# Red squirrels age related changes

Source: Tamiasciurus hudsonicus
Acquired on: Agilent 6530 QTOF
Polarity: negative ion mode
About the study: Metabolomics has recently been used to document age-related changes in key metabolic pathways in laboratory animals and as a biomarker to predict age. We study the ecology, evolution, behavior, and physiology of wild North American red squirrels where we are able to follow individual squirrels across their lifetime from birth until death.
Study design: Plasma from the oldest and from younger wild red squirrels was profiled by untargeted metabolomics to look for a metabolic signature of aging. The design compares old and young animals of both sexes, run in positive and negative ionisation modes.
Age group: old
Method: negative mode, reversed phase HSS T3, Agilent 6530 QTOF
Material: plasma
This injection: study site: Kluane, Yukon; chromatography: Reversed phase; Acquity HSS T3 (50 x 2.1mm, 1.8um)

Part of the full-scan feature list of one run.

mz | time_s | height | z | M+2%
204.066 | 526 | 5.5e3 | 1 | -
405.116 | 530 | 2.1e3 | - | -
207.837 | 530 | 2.0e3 | - | -
145.086 | 531 | 1.5e3 | - | -
205.837 | 532 | 2.4e3 | - | -
219.123 | 532 | 2.1e3 | - | -
217.107 | 533 | 2.2e3 | 1 | -
236.092 | 534 | 3.4e3 | 1 | -
143.071 | 535 | 5.0e3 | 1 | -
255.822 | 539 | 2.2e3 | - | -
439.161 | 540 | 2.2e3 | 1 | -
140.986 | 541 | 3.5e3 | - | -
159.102 | 543 | 4.1e3 | - | -
483.125 | 544 | 3.4e3 | 1 | -
473.094 | 544 | 2.4e3 | 1 | 40
477.108 | 544 | 2.2e3 | 1 | -
473.024 | 544 | 2.1e3 | 1 | 74
348.318 | 544 | 1.6e3 | - | -
775.247 | 544 | 1.6e3 | 1 | 37
785.246 | 544 | 1.5e3 | 1 | -
717.289 | 544 | 1.0e4 | 1 | 12
405.108 | 544 | 7.2e3 | 1 | 39
507.992 | 544 | 1.7e3 | - | -
509.990 | 544 | 1.5e3 | - | -
345.133 | 553 | 1.6e3 | - | -
190.928 | 555 | 1.5e3 | - | -
429.177 | 556 | 2.1e3 | 1 | -
363.180 | 557 | 1.5e3 | - | -
242.944 | 560 | 1.5e3 | - | -
185.081 | 563 | 2.7e3 | - | -
161.047 | 566 | 1.5e3 | - | -
343.088 | 567 | 1.7e3 | - | -
313.129 | 568 | 1.9e3 | 1 | -
349.107 | 569 | 2.0e3 | 1 | 48
345.111 | 569 | 1.9e3 | - | -
229.108 | 572 | 2.5e3 | - | -
310.081 | 574 | 2.2e3 | - | -
185.082 | 580 | 7.5e3 | 1 | -
207.054 | 580 | 1.6e3 | - | -
347.150 | 580 | 1.5e3 | - | -
